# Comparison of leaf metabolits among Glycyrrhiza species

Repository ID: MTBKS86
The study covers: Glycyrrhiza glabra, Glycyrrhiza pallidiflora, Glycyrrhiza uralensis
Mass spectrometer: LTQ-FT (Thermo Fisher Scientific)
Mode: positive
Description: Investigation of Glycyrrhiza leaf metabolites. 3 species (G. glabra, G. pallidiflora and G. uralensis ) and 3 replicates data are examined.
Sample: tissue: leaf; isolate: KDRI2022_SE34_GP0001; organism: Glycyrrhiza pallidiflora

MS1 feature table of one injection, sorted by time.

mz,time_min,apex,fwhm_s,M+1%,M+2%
609.289,5.01,1.5e6,10,-,-
265.016,5.11,2.0e5,7,30,36
208.039,5.11,1.4e5,13,-,-
609.281,5.11,1.2e5,31,47,-
280.993,5.17,3.2e5,7,-,-
265.016,5.19,2.0e5,5,30,36
213.018,5.19,1.1e5,9,-,-
710.655,5.64,2.0e5,10,19,83
292.846,5.64,1.1e5,13,-,-
374.809,5.69,3.4e5,12,-,-
290.847,5.69,2.8e5,13,-,-
626.693,5.69,2.5e5,12,14,49
542.732,5.69,2.4e5,12,6,67
458.770,5.69,2.2e5,12,7,62
794.617,5.69,1.4e5,10,16,53
206.886,5.69,1.2e5,13,-,-
448.741,5.74,1.3e5,6,-,-
364.780,5.74,1.2e5,6,-,-
578.230,6.07,2.1e5,9,27,-
490.177,6.07,1.8e5,6,25,-
564.214,6.10,6.6e5,11,24,-
504.193,6.10,4.0e5,12,22,3
455.116,6.10,1.6e5,11,20,-
439.143,6.10,1.6e5,12,14,-
681.232,6.30,3.1e5,9,17,-
527.159,6.30,1.6e5,9,22,-
522.203,6.30,1.6e5,15,12,-
491.184,6.30,1.2e5,7,-,-
519.178,6.34,5.9e5,9,16,-
861.296,6.34,1.6e5,6,26,-
707.222,6.37,2.6e5,16,28,7
1044.383,6.41,1.9e5,11,40,12
325.113,6.41,1.9e5,8,-,-
360.150,6.44,5.5e5,17,13,3
702.267,6.44,3.2e5,16,28,6
365.106,6.44,2.6e5,17,-,-
360.141,6.44,1.3e5,17,15,-
458.187,6.50,1.4e5,7,22,-
264.072,6.53,2.4e5,16,11,-
623.214,6.53,1.5e5,12,23,-
628.170,6.59,1.3e5,12,23,-
471.096,6.78,3.3e5,10,14,5
443.137,6.87,2.0e5,5,-,-
233.063,6.87,1.3e5,7,-,-
316.160,6.90,2.5e5,7,-,-
321.116,6.90,2.3e5,8,10,-
619.242,6.90,1.9e5,8,22,-
597.260,6.90,1.2e5,8,27,-
624.235,6.98,2.1e5,5,26,-
316.161,6.98,1.2e5,8,-,-
607.208,6.98,1.1e5,8,-,-
662.214,7.02,3.3e5,9,22,-
228.131,7.04,1.8e5,5,-,-
228.133,7.04,1.3e5,5,-,-
340.124,7.06,2.6e5,8,9,-
667.170,7.06,1.3e5,12,30,-
345.080,7.08,1.1e5,10,-,-
376.038,7.37,2.0e5,47,-,-
378.035,7.37,1.6e5,153,-,-
615.036,7.80,1.3e5,41,19,6
376.038,7.87,1.8e5,10,18,-
376.038,8.38,1.5e5,82,20,-
316.160,9.71,1.4e5,6,-,-
321.116,9.71,1.4e5,8,12,-
453.122,9.78,1.6e5,6,-,-
256.139,9.78,1.4e5,8,-,-
261.095,9.78,1.3e5,9,-,-
499.200,9.82,1.1e5,6,20,-
376.038,12.59,1.4e5,201,21,-
378.035,13.08,1.3e5,281,-,-
671.201,13.26,2.0e5,9,22,6
666.246,13.26,1.4e5,9,32,7
376.038,13.48,1.6e5,117,-,-
363.126,13.76,2.3e5,10,14,-
358.171,13.76,1.3e5,10,17,-
867.215,16.86,1.3e5,12,51,18
296.170,17.34,1.3e5,12,14,-
301.126,17.39,2.4e5,13,20,-
579.263,17.39,1.8e5,9,21,-
557.281,17.39,1.2e5,9,20,-
595.145,18.09,1.2e5,13,47,5
433.168,18.28,2.2e5,10,15,-
428.213,18.28,1.3e5,6,14,-
395.059,18.88,1.3e5,29,17,4
347.131,19.57,3.6e5,18,18,-
671.274,19.64,1.5e5,18,-,-
342.176,19.67,2.5e5,20,2,3
376.038,19.67,1.9e5,338,22,-
385.147,19.75,1.4e5,14,16,-
386.202,20.11,2.2e5,10,13,-
391.158,20.14,1.5e5,10,18,-
395.059,20.47,1.8e5,26,16,-
390.103,20.47,1.1e5,27,14,-
376.038,20.73,1.9e5,53,-,-
205.097,20.90,1.6e5,12,15,-
391.158,20.92,1.4e5,10,15,-
573.266,20.95,7.6e5,9,27,4
386.202,20.95,2.2e5,12,15,-
205.097,20.95,1.8e5,11,13,-
561.172,20.95,1.4e5,12,26,-
573.244,20.95,1.3e5,9,30,-
467.189,21.20,1.3e5,9,22,-
448.194,21.24,3.0e5,16,18,-
462.234,21.24,1.2e5,10,22,-
235.181,21.43,1.1e5,53,-,-
386.202,21.50,1.9e5,11,11,-
391.158,21.50,1.6e5,11,19,-
409.243,21.59,2.6e5,10,27,-
373.222,21.70,3.2e5,10,18,-
431.225,21.70,2.8e5,14,20,-
387.126,21.70,1.5e5,16,22,-
987.388,21.70,1.2e5,10,40,15
1004.414,21.70,1.2e5,10,53,21
235.181,21.82,1.2e5,43,15,-
323.074,21.89,1.2e5,9,18,-
579.150,21.91,1.8e6,26,30,6
579.128,21.94,3.0e5,25,28,5
1174.320,21.94,1.3e5,13,68,30
1157.293,21.94,1.2e5,11,62,25
387.126,21.96,1.2e5,9,20,-
387.126,22.06,1.9e5,9,20,-
429.210,22.08,1.4e5,10,27,-
424.254,22.08,1.2e5,10,21,-
382.171,22.13,1.6e5,13,12,-
378.035,22.15,1.8e5,501,-,-
727.209,22.15,1.4e5,10,48,9
374.108,22.32,1.1e5,17,9,-
361.147,22.48,1.1e5,11,19,-
773.201,22.92,1.2e5,26,52,14
773.214,22.95,6.9e5,13,48,12
795.197,22.95,1.7e5,14,32,9
773.174,22.95,1.5e5,13,40,13
235.181,22.95,1.2e5,37,-,-
627.156,23.09,1.7e5,10,22,4
579.150,23.20,4.3e5,24,27,5
376.038,23.20,2.2e5,127,-,-
235.181,23.20,1.1e5,14,-,-
344.134,23.30,3.5e5,19,2,2
349.090,23.30,2.6e5,19,15,-
235.181,23.32,1.2e5,52,14,-
378.035,23.34,1.9e5,46,-,-
619.164,23.45,3.0e5,13,27,3
597.182,23.48,4.9e5,13,41,5
376.038,23.55,2.4e5,16,-,-
378.035,23.55,2.0e5,64,17,35
445.168,23.57,2.0e5,12,26,-
440.213,23.57,1.2e5,12,20,-
433.134,23.66,5.3e5,15,18,2
455.116,23.69,3.3e5,17,24,-
433.122,23.69,1.2e5,15,16,-
867.215,23.74,3.6e5,29,54,17
867.199,23.74,1.5e5,23,46,13
867.165,23.74,1.1e5,27,47,18
373.113,23.77,1.9e5,13,13,-
757.181,23.87,1.7e5,11,29,-
779.202,23.87,1.4e5,11,34,-
757.205,23.87,1.2e5,11,29,-
757.220,23.91,7.6e5,11,30,8
445.168,23.91,2.7e5,16,21,-
440.213,23.91,2.0e5,14,21,-
605.148,23.99,1.1e5,23,27,-
583.166,24.03,3.7e5,24,23,5
1155.278,24.09,1.3e5,31,-,-
291.086,24.16,3.9e5,17,2,-
291.080,24.16,1.1e5,17,20,-
235.181,24.22,1.1e5,14,21,-
235.181,24.32,1.2e5,23,-,-
376.038,24.34,2.1e5,70,23,-
351.105,24.34,1.4e5,12,19,-
411.163,24.36,1.6e5,10,20,-
406.207,24.36,1.5e5,10,28,-
867.215,24.36,1.4e5,24,59,16
235.181,24.41,1.1e5,6,-,-
757.220,24.58,1.2e6,12,28,9
757.181,24.58,2.8e5,12,31,8
420.187,24.58,2.7e5,14,13,-
779.202,24.58,2.5e5,12,29,5
757.205,24.58,2.1e5,12,32,8
425.142,24.58,1.4e5,14,16,-
611.161,24.74,2.5e5,11,36,-
374.145,24.74,1.1e5,17,12,-
235.181,24.74,1.1e5,21,-,-
787.230,24.80,2.7e5,11,37,15
563.155,24.87,1.2e5,16,24,-
411.163,25.08,6.2e5,7,-,-
787.230,25.08,5.9e5,10,35,10
787.189,25.08,1.7e5,10,33,-
411.158,25.16,1.1e5,17,-,-
794.382,25.19,6.9e5,12,36,8
799.337,25.19,6.0e5,12,38,9
777.355,25.19,2.2e5,10,57,14
794.340,25.19,1.7e5,12,39,20
799.295,25.19,1.5e5,12,43,12
389.181,25.19,1.3e5,15,24,-
815.302,25.19,1.3e5,12,46,-
406.207,25.21,9.6e5,15,25,1
411.163,25.21,9.1e5,11,18,3
411.151,25.21,2.1e5,16,15,-
1005.322,25.21,1.6e5,9,47,-
794.367,25.21,1.5e5,12,41,9
227.128,25.21,1.4e5,13,-,-
799.321,25.21,1.4e5,12,41,16
641.172,25.21,1.1e5,9,23,-
595.166,25.23,2.0e6,12,39,5
595.143,25.23,3.8e5,12,36,5
406.196,25.23,2.0e5,15,19,-
617.148,25.25,1.4e5,14,20,-
771.366,25.30,1.4e5,9,25,-
788.392,25.32,2.2e5,9,51,10
793.348,25.32,1.9e5,8,48,13
400.218,25.35,7.4e5,11,20,-
782.403,25.35,7.3e5,9,34,9
405.173,25.35,5.8e5,12,15,-
787.358,25.35,5.4e5,9,38,9
765.376,25.35,3.0e5,9,34,-
782.362,25.35,1.8e5,9,33,16
787.317,25.35,1.7e5,9,30,-
400.207,25.35,1.5e5,11,20,-
782.389,25.35,1.3e5,9,33,-
400.214,25.35,1.1e5,12,27,-
383.191,25.38,1.4e5,8,15,-
581.151,25.60,1.8e6,14,22,4
376.038,25.60,2.3e5,53,19,-
603.133,25.60,1.6e5,14,26,-
581.128,25.62,2.8e5,14,19,5
235.181,25.69,1.2e5,50,20,-
406.244,25.72,2.8e5,11,26,-
411.199,25.72,2.4e5,10,19,-
404.155,25.72,1.1e5,16,-,-
460.218,25.91,3.0e5,12,26,-
235.181,25.91,1.1e5,37,-,-
387.201,25.94,4.3e5,6,29,-
465.173,25.94,3.8e5,13,26,-
404.228,25.99,2.7e5,9,28,-
413.179,25.99,1.7e5,10,19,-
795.379,25.99,1.4e5,9,41,-
799.374,25.99,1.2e5,9,42,-
409.184,26.01,4.0e5,14,26,-
408.223,26.01,1.8e5,12,20,-
387.191,26.01,1.2e5,10,18,-
391.197,26.01,1.1e5,9,21,-
791.369,26.03,1.4e5,11,32,14
786.413,26.06,1.1e5,11,32,-
405.173,26.08,3.2e5,11,-,-
400.218,26.08,2.7e5,14,18,-
565.156,26.08,1.8e5,17,23,5
782.403,26.08,1.6e5,9,37,-
787.358,26.08,1.5e5,11,39,16
454.229,26.08,1.1e5,12,18,-
855.291,26.15,1.1e5,12,46,12
451.124,26.19,4.3e5,13,18,-
389.217,26.22,2.9e5,13,-,-
473.106,26.22,2.5e5,15,19,-
411.199,26.22,1.5e5,13,21,-
468.150,26.22,1.2e5,13,22,-
773.214,26.26,2.4e5,10,43,10
235.181,26.35,1.1e5,31,-,-
376.038,26.49,2.0e5,25,-,-
391.233,26.52,1.1e5,6,-,-
413.215,26.56,2.1e5,11,23,-
408.259,26.56,1.2e5,10,23,-
565.156,26.66,9.8e5,10,26,4
565.134,26.68,1.9e5,10,24,4
587.137,26.68,1.3e5,12,21,-
235.181,26.78,1.3e5,13,16,-
487.145,26.81,1.5e5,11,13,-
376.038,26.84,2.2e5,20,20,-
867.215,26.87,1.9e5,20,58,-
469.132,26.90,2.0e5,11,-,-
464.177,26.90,1.8e5,11,19,-
492.208,27.04,1.2e5,16,27,-
497.163,27.04,1.1e5,16,22,-
235.180,27.16,1.2e5,26,-,-
1152.290,27.21,1.4e5,18,43,-
282.578,27.23,3.0e5,14,25,-
282.576,27.23,2.0e5,15,39,-
565.155,27.25,7.2e6,14,29,5
565.134,27.25,1.6e6,14,28,4
282.572,27.25,4.7e5,12,-,-
1130.308,27.25,3.4e5,14,36,8
566.151,27.25,2.6e5,14,12,25
282.580,27.27,3.1e5,8,24,-
282.582,27.27,1.6e5,8,23,-
565.166,27.30,6.2e5,14,34,57
565.175,27.30,1.5e5,15,25,25
565.119,27.30,1.1e5,14,19,-
1129.305,27.32,6.3e5,14,-,-
1151.287,27.36,2.2e5,18,-,-
584.129,27.36,1.8e5,19,64,-
587.138,27.39,6.6e5,23,23,2
376.038,27.55,1.9e5,10,-,-
395.191,27.60,1.4e5,10,16,-
412.218,27.62,7.3e5,12,20,2
806.403,27.62,4.9e5,9,34,8
417.173,27.62,4.9e5,12,17,-
811.359,27.62,4.8e5,9,34,8
412.206,27.62,1.6e5,12,20,-
789.376,27.62,1.5e5,7,31,-
811.342,27.62,1.2e5,9,36,12
811.315,27.62,1.2e5,9,40,12
806.388,27.62,1.1e5,7,32,-
806.361,27.62,1.1e5,9,41,15
389.217,27.65,1.5e5,11,23,-
355.102,27.67,3.6e5,9,15,-
355.103,27.72,3.1e5,7,17,-
595.166,27.74,1.4e5,10,41,-
757.220,27.78,3.5e5,11,28,7
235.181,27.81,1.1e5,31,-,-
611.161,27.92,1.1e5,9,31,-
404.227,27.97,1.4e5,6,15,-
439.158,27.99,2.0e5,13,18,-
404.228,28.02,2.5e5,10,26,-
434.202,28.02,2.5e5,13,26,-
579.150,28.02,2.2e5,20,31,6
565.156,28.05,1.1e6,14,26,4
627.156,28.05,3.8e5,14,24,5
565.134,28.05,1.9e5,12,26,-
587.137,28.08,2.0e5,12,20,-
595.166,28.22,1.3e5,10,40,-
235.181,28.22,1.2e5,6,-,-
426.176,28.26,2.3e5,11,24,-
431.132,28.29,1.3e5,11,24,-
235.181,28.29,1.1e5,38,-,-
417.173,28.34,2.3e5,4,30,-
493.134,28.38,1.2e5,11,20,-
417.173,28.43,7.1e5,11,15,2
811.359,28.43,7.0e5,10,34,7
806.403,28.43,6.2e5,10,34,7
811.315,28.43,1.7e5,10,37,10
811.342,28.43,1.7e5,10,41,11
412.206,28.43,1.6e5,13,20,-
611.257,28.43,1.5e5,8,67,-
806.389,28.43,1.5e5,10,32,-
806.360,28.43,1.4e5,10,38,52
417.161,28.43,1.4e5,13,20,-
414.165,28.43,1.2e5,11,47,-
412.218,28.45,8.1e5,13,17,2
1123.679,28.45,1.1e5,18,62,24
403.158,28.52,1.1e5,10,16,-
492.244,28.65,2.5e5,12,26,-
497.200,28.65,2.0e5,12,25,-
713.157,28.72,3.7e5,11,26,5
235.181,28.72,1.1e5,26,-,-
565.156,28.90,1.1e5,12,24,-
495.184,29.00,2.6e5,14,26,-
490.229,29.00,2.2e5,14,30,3
473.202,29.03,2.0e5,14,18,-
347.168,29.06,1.4e5,9,18,-
535.145,29.09,3.1e5,10,20,-
481.098,29.09,2.6e5,10,20,-
494.260,29.09,1.1e5,12,24,-
376.039,29.12,1.8e5,6,-,-
499.215,29.12,1.3e5,12,24,-
697.162,29.19,3.8e5,11,40,6
235.180,29.39,1.3e5,25,10,-
449.108,29.46,1.3e5,10,26,-
267.567,29.55,1.4e5,4,-,-
557.127,29.57,6.0e5,12,20,4
1069.283,29.57,2.8e5,11,51,15
554.118,29.57,1.2e5,11,61,-
535.145,29.60,3.1e6,12,21,3
535.126,29.60,5.4e5,11,21,2
1091.266,29.60,1.7e5,8,61,24
235.181,29.80,1.2e5,29,17,-
599.197,30.09,3.1e5,9,37,5
621.180,30.09,1.2e5,9,27,-
497.200,30.17,2.6e5,10,23,-
475.218,30.17,1.9e5,11,19,-
492.244,30.20,3.9e5,12,30,-
457.207,30.20,1.3e5,12,18,-
1243.299,30.23,3.7e5,18,60,27
305.574,30.28,2.5e5,15,48,-
611.161,30.30,6.4e6,17,36,5
611.137,30.30,1.4e6,15,37,5
611.152,30.30,9.5e5,15,37,7
1221.317,30.30,5.1e5,15,57,24
305.581,30.30,3.4e5,15,33,-
305.583,30.30,1.3e5,17,32,-
305.578,30.33,1.3e5,15,-,-
378.035,30.35,2.1e5,251,-,-
630.135,30.37,2.1e5,18,60,-
235.180,30.37,1.3e5,41,-,-
633.143,30.40,7.0e5,22,20,4
376.038,30.40,2.4e5,68,-,-
633.116,30.40,1.3e5,22,21,5
235.181,30.42,1.2e5,6,-,-
468.187,30.56,1.6e5,11,20,-
235.181,30.56,1.2e5,10,-,-
545.200,30.61,1.2e5,11,28,-
540.244,30.61,1.1e5,11,33,-
641.172,30.64,1.3e5,10,22,-
235.181,30.68,1.1e5,12,19,-
535.145,30.80,3.1e5,9,17,-
711.214,30.80,2.3e5,9,39,8
433.113,31.14,1.4e5,10,22,-
397.149,31.23,2.4e5,5,-,-
433.190,31.23,2.4e5,5,-,-
376.038,31.25,2.0e5,28,21,3
434.134,31.27,1.4e5,14,38,-
432.187,31.30,1.7e6,14,22,1
